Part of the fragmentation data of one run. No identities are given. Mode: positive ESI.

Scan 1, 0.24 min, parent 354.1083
strong (>30%): 185.0292 187.0418 203.0435 245.0498 263.0596
medium (5-30%): 143.0168 145.0332 155.0193 161.0274 163.0424 167.0171 169.0330 173.0304 174.0422 175.0538 186.0338 188.0471 189.0470 200.0274 215.0413 221.0543 246.0489 247.0402 255.0724 275.0546 287.0624 305.0709 306.0782

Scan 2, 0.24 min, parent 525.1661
strong (>30%): 184.0733 264.0752
medium (5-30%): 174.0463 183.0529 203.0402 245.0504 246.0538 255.0702 256.0740 257.0482 263.0614 265.0756 273.0808 287.0684 305.0743 306.0762 336.0947 345.1017 347.0835 354.1060 365.0932 381.0760 383.1037
weak (<5%): 175.0428 192.0525 307.0652 355.1100 407.0995

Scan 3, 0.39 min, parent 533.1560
strong (>30%): 191.0379 272.0652 353.0918 362.0970
medium (5-30%): 182.0333 200.0430 261.0279 263.0603 279.0399 281.0748 321.0477 332.0852 344.0881 363.0965
weak (<5%): 219.0198 251.0587 254.0571 381.0733

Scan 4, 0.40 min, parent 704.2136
strong (>30%): 362.0967 365.1057
medium (5-30%): 163.0599 325.1133 366.1099
weak (<5%): 145.0492 353.0923

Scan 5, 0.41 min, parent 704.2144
strong (>30%): 362.0971 365.1055
medium (5-30%): 145.0498 163.0603 325.1128 353.0904 366.1096

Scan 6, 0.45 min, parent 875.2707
strong (>30%): 362.0968
medium (5-30%): 363.0985 533.1532 533.6583
weak (<5%): 353.0898

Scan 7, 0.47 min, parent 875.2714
strong (>30%): 362.0966
medium (5-30%): 363.0977 533.1547
weak (<5%): 353.0900

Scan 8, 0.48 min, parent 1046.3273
strong (>30%): 362.0975 533.1557
medium (5-30%): 325.1140 343.1255 363.0996 365.1037 533.6557 534.1571

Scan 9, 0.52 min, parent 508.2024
strong (>30%): 120.0807 166.0864
medium (5-30%): 149.0587 167.0889 365.1039
weak (<5%): 121.0841 163.0624

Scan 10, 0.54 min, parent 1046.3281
strong (>30%): 362.0962 533.1539
medium (5-30%): 163.0586 325.1114 365.1061 533.6591 534.1572
weak (<5%): 363.0988

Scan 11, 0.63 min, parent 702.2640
strong (>30%): 362.0961
medium (5-30%): 145.0513 163.0604 272.0645 325.1134 353.0923 363.1005 365.1079
weak (<5%): 263.0669

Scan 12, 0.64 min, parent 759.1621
strong (>30%): 279.0411 321.0527 417.0475 435.0558 483.1008 603.1431
medium (5-30%): 252.0906 261.0280 273.0304 365.1009 387.9921 393.0693 393.1194 399.0486 419.0506 436.0582 437.0504 441.0917 442.0603 442.1065 443.1218 484.1019 509.9719 538.0547 539.0980 543.1172 604.1403 605.1704

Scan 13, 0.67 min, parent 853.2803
strong (>30%): 511.1642
medium (5-30%): 168.0682 204.0868 337.0883 362.0956 365.1067 435.1199 512.1632 512.2043 513.1684
weak (<5%): 398.0057 511.2250

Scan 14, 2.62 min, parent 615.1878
strong (>30%): 337.1018 338.1078
medium (5-30%): 187.0374 219.0971 221.0452 279.0917 301.0735 302.0668 303.0775 337.2137 338.9912 340.0499 343.0289 371.0724 373.0634 391.0441 398.8624 430.9880 453.3196 469.2084 495.0491 500.4637 510.1221 510.9193 511.0157 513.4078 524.6155
weak (<5%): 443.0077

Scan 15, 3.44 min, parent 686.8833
strong (>30%): 119.0819 183.1486 195.0761 211.1439 230.1131 252.1098 282.1806 365.2075 448.2282 572.3254
medium (5-30%): 110.0714 178.0508 202.1214 205.1186 207.0891 212.1030 308.1819 334.1881 365.7090 413.7326 414.2278 456.2785 470.2721 519.2692 572.8318 573.3251 615.3605 684.3802

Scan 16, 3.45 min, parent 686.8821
strong (>30%): 119.0814 183.1506 195.0763 211.1431 230.1131 252.1086 282.1818 365.2058 365.7055
medium (5-30%): 110.0714 196.0787 202.1182 205.1207 308.1835 334.1832 351.2046 379.1711 413.7278 420.2346 448.2300 456.2780 470.2725 519.2689 572.3298 572.8394 615.3553 658.3757 666.3535

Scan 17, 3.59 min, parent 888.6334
strong (>30%): 286.1761
medium (5-30%): 112.0843 120.0843 129.1044 183.1522 191.1160 201.0878 211.1479 240.1283 287.1779 385.2446 527.7800 671.3912
weak (<5%): 184.1488 184.1749 189.1201 196.1133 212.1543 388.1870 499.3048 573.2623

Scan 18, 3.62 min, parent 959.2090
strong (>30%): 286.1754
medium (5-30%): 183.1477 211.1434 287.1805 385.2448 858.3984
weak (<5%): 858.9170

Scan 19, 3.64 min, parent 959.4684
strong (>30%): 286.1763
medium (5-30%): 143.1181 183.1493 189.1231 211.1440 287.1813 858.9086
weak (<5%): 288.1822

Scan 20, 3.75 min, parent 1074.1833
strong (>30%): 286.1770
medium (5-30%): 183.1509 211.1445 233.0765 244.0991 287.1902 385.2409 940.1098
weak (<5%): 161.0172 183.1759 750.9824 840.0416

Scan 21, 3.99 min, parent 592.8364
strong (>30%): 129.1033 185.0887 217.1362 226.1206 244.1676 245.1261 339.2027 507.2236 582.3589
medium (5-30%): 115.0898 120.0802 169.1313 197.1018 198.1263 214.1293 226.1574 227.1218 245.1641 268.1271 286.1377 296.1689 341.1443 416.2583 445.2487 485.2999 574.8375 583.8387 584.3466

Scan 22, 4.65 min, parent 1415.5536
strong (>30%): 183.1485 211.1425 213.1598 310.2104 354.1729 395.3044 423.2961 453.2442 552.3138
medium (5-30%): 110.0739 169.1307 185.1626 226.1173 311.2162 436.2465 553.3164 682.3773 682.8807 762.4581 763.4440 862.4822 974.6102 1143.6517 1268.1582 1361.0092 1361.7777 1361.9974 1413.7869

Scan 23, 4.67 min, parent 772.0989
strong (>30%): 226.1166 229.1540
medium (5-30%): 103.0554 110.0765 115.0856 120.0778 129.1113 183.1463 198.1201 217.0984 226.1503 230.1635 251.1599 255.0576 268.1721 311.2126 312.1637 339.2028 488.2209 489.2257 489.8093 507.3348 565.2950 568.3221 568.8233 601.3057 631.7014 684.7467

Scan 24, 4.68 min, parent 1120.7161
strong (>30%): 169.0976 183.1499 211.1424 226.1181 233.1254 245.1282 261.1316 268.1649 340.1643 344.1932 410.2389 436.2551 453.2450 473.2401 776.4697 1038.0465 1038.5458
medium (5-30%): 120.0788 227.1185 282.1779 324.2248 465.2169 480.3176 566.3303 578.3305 621.8654 671.3984 677.3976

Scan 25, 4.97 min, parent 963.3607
strong (>30%): 169.1332 171.1490 183.1492 198.1257 199.1433 211.1443 215.1423 226.1190 354.1753 388.1555 624.3740
medium (5-30%): 115.0876 197.1286 200.1428 217.1322 223.1540 230.1132 280.1662 312.2268 323.1717 327.1675 409.2812 422.2365 426.2310 452.2857 507.2195 598.3072 807.4271

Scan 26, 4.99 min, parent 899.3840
strong (>30%): 183.1484 211.1435 226.1178
medium (5-30%): 101.0723 110.0732 181.0958 198.1246 212.1471 226.1536 244.1624 245.1255 257.1223 323.1708 327.1657 339.2007 436.2574 469.2733 470.2418 470.2758 507.2287 511.2875 598.3018 624.3721 640.3710 687.3856 687.8794 697.3763 753.4435

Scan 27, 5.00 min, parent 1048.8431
strong (>30%): 211.1457 226.1191
medium (5-30%): 138.0554 183.1507 198.1207 226.1569 227.1155 245.1244 257.1208 268.1661 309.1588 323.1682 325.2233 339.2066 354.1761 396.2264 408.2595 436.2537 448.2354 464.2358 470.2414 480.3205 511.2871 566.3234 598.3067 624.3670 698.3500 946.5264

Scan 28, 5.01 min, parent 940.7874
strong (>30%): 110.0697 183.1499 211.1434 226.1166 323.1703 624.3681
medium (5-30%): 129.1038 169.1332 197.1252 198.1230 227.1179 228.1352 233.1268 252.1085 325.1844 327.1645 354.1756 436.2596 444.2385 453.2467 470.2597 507.2249 511.2880 625.3696 640.3677 640.8794 697.3755 862.4755

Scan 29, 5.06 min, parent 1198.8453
strong (>30%): 183.1497 211.1463 226.1176 687.3758 687.8832
medium (5-30%): 136.0759 198.1243 280.1628 305.1581 309.1564 323.1747 339.2033 354.1775 436.2563 452.2824 466.2477 470.2404 507.2190 511.2839 533.3068 598.3023 624.3720 640.3726 677.3910 1059.6097 1060.6155 1143.6427 1144.6360

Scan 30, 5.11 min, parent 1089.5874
strong (>30%): 183.1492 211.1416 226.1193
medium (5-30%): 84.0429 169.0944 169.1304 198.1212 217.1353 227.1204 245.1317 282.1827 323.1699 340.1629 354.1796 367.2288 422.2386 426.2378 436.2561 453.2430 473.2440 480.3201 511.2869 550.2955 566.3251 598.2985 624.3656 862.4745 1059.6362

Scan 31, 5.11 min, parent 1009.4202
strong (>30%): 183.1482 226.1182
medium (5-30%): 129.1024 197.1251 198.1275 211.1447 212.1002 217.1323 226.1535 227.1194 282.1821 323.1700 324.2273 327.1675 339.2024 341.1810 354.1754 436.2491 453.2464 511.2865 527.3140 533.3077 566.3255 578.2945 598.3095 624.3716 684.3780 905.4710

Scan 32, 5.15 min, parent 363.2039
strong (>30%): 237.1003
medium (5-30%): 201.0774 219.0926 238.1045 255.1121

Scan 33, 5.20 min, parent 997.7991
strong (>30%): 183.1478 198.1242 211.1436 226.1182 268.1275 286.1377 323.1699 354.1772 381.2110 399.2219 436.2509 624.3689
medium (5-30%): 159.0926 169.1336 197.1258 212.1452 226.1517 243.1418 257.1223 309.1545 327.1656 339.2029 453.2404 470.2403 511.2903 697.3781 862.4764 905.4979

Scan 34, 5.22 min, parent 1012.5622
strong (>30%): 183.1482 211.1432 226.1189 354.1798 436.2509
medium (5-30%): 120.0809 169.0978 181.0981 198.1270 215.1394 227.1015 245.1269 252.1093 281.1675 286.1393 294.1794 323.1695 327.1620 453.2411 460.2250 466.2466 507.2256 624.3685 697.3781 728.4227 812.4498 905.4775 965.3121

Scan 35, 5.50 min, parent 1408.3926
strong (>30%): 84.0813 86.0955 129.1015 136.0760 193.0963 201.1260 301.1438 341.1109 462.2388 1374.8151 1393.4265 1403.9396 1405.3929 1405.6040 1405.8600 1406.2697 1406.3484 1406.6127 1406.6781 1406.7784 1406.8617
medium (5-30%): 143.0851 226.1262 244.0928 340.1349 434.3497 453.2046 1394.7740

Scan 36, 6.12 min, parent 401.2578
strong (>30%): 247.1214 265.1317
medium (5-30%): 211.1026 229.1102 249.1570 266.1373 283.1427
weak (<5%): 248.1243

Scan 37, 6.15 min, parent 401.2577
strong (>30%): 247.1239 265.1336
medium (5-30%): 211.1007 229.1116 247.0839 248.1247 249.1523 266.1411 283.1429
weak (<5%): 401.2555

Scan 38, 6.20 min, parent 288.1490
strong (>30%): 229.1118 247.1217 265.1328
medium (5-30%): 86.0205 97.0158 109.0669 132.0052 146.9748 149.9826 150.0143 156.8965 157.9798 166.8662 168.1460 184.0726 207.0694 211.1033 222.0034 249.1345 266.1352 283.1409
weak (<5%): 143.0848 149.0136 174.9885 176.0242 214.1711 215.1555 227.0812

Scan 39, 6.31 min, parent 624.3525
strong (>30%): 622.0276
medium (5-30%): 337.2743 477.9883 540.0065 558.0174

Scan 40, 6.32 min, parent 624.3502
strong (>30%): 622.0285
medium (5-30%): 337.2725 477.9893 540.0030 558.0124
weak (<5%): 455.9867 475.9955

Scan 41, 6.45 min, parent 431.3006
strong (>30%): 131.0011 149.0116 167.0233 203.1125 223.0496 275.1520 293.1637 331.1812 349.1894
medium (5-30%): 95.0856 112.0271 183.1718 185.0366 191.0240 212.1142 224.0534 239.1319 257.1406 257.2097 276.1565 294.1654 294.1952 294.7025 311.1705 332.1844 350.1965 353.1780 367.1958

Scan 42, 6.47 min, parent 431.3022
strong (>30%): 149.0112 167.0225 223.0492 257.1419 275.1524 294.1948 331.1797 349.1880
medium (5-30%): 95.0862 109.1025 112.0275 121.0315 131.0026 167.0525 183.1723 191.0207 203.1118 205.1120 239.1309 257.2106 276.1539 293.1620 294.6922 311.1712 313.1759 322.1793 332.1903 350.1964

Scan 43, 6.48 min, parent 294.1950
strong (>30%): 149.0143 257.1411 275.1532
medium (5-30%): 95.0854 99.0225 131.0008 132.0141 167.0187 171.0211 183.1759 185.0402 193.1215 223.0792 224.0604 239.1321 255.1222 258.1496 276.1551
weak (<5%): 105.0725 118.9995 145.0654 155.0222 169.0514 205.1505 220.1785 223.0439 232.1521 292.1397

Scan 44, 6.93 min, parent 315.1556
strong (>30%): 275.1533 293.1648
medium (5-30%): 148.9922 149.0601 189.0063 239.1335 240.1291 257.1388 276.1564 291.1290 294.1710 298.1697 309.1389 311.1729
weak (<5%): 120.0924 129.0710 215.1009 271.1005 275.2037 275.2399 277.1566 277.1815

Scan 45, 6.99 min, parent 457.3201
strong (>30%): 275.1535 293.1620
medium (5-30%): 239.1316 257.1429 276.1595 277.1840 311.1758
weak (<5%): 294.1673

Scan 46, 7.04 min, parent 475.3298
strong (>30%): 275.1527 293.1631
medium (5-30%): 239.1324 257.1428 276.1583 294.1625
weak (<5%): 342.2220

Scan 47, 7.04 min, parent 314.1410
strong (>30%): 275.1525 293.1642
medium (5-30%): 91.0575 123.0804 137.0943 142.9742 147.1205 149.0594 152.0215 165.0046 177.0033 179.0480 201.0213 205.0634 205.0986 224.1606 239.1355 240.1028 240.1319 253.0883 257.1422 258.1384 271.0991 276.1564 291.1304 294.1739 303.1965 309.1305

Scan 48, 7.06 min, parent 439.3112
strong (>30%): 275.1521 293.1622
medium (5-30%): 239.1321 257.1415 276.1575 335.1908
weak (<5%): 115.9601 140.0681

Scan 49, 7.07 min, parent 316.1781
strong (>30%): 239.1326 257.1450 275.1513 293.1637
medium (5-30%): 79.0366 91.0552 95.0871 105.0346 116.9681 119.0836 132.9740 149.0593 149.0972 149.1343 150.9772 165.1261 193.0855 195.0769 203.0544 240.1745 258.1427 267.0904 276.1548 291.1230 294.1604 298.1248
weak (<5%): 228.0447 254.1076

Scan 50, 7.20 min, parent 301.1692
strong (>30%): 283.1612 301.1696
medium (5-30%): 98.0573 109.1022 111.1174 129.0156 147.0345 149.0095 177.0462 193.0548 211.2115 219.1129 255.1593 265.1502 284.1564 285.2451 299.1270
weak (<5%): 130.9795 141.1251 159.0306 165.0077 167.1130 242.9542 243.1209 258.1117 266.1392 283.2668 285.1678

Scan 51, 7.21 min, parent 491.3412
strong (>30%): 283.1587 301.1678
medium (5-30%): 134.0937 152.9835 191.0368 222.0132 226.9434 236.0942 252.1319 261.0290 265.1472 270.0870 273.7829 279.7609 284.1595 285.1989 285.2457 302.1688 303.1839 322.2245 325.1653 336.2096 393.4783
weak (<5%): 304.1940 319.1881

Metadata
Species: Homo sapiens
Mass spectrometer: maXis
Study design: Untargeted LC-MS/MS metabolomics of human breast milk samples from healthy donors, extracted with methanol-water and run in plates alongside solvent blanks. The deposit is a sample collection without an intervention or group comparison.
Clinical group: healthy
Material: breast milk
Method: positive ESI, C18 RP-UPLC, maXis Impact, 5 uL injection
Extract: methanol-water (4:1)
Tags: breast milk, GNPS, SEED CMI
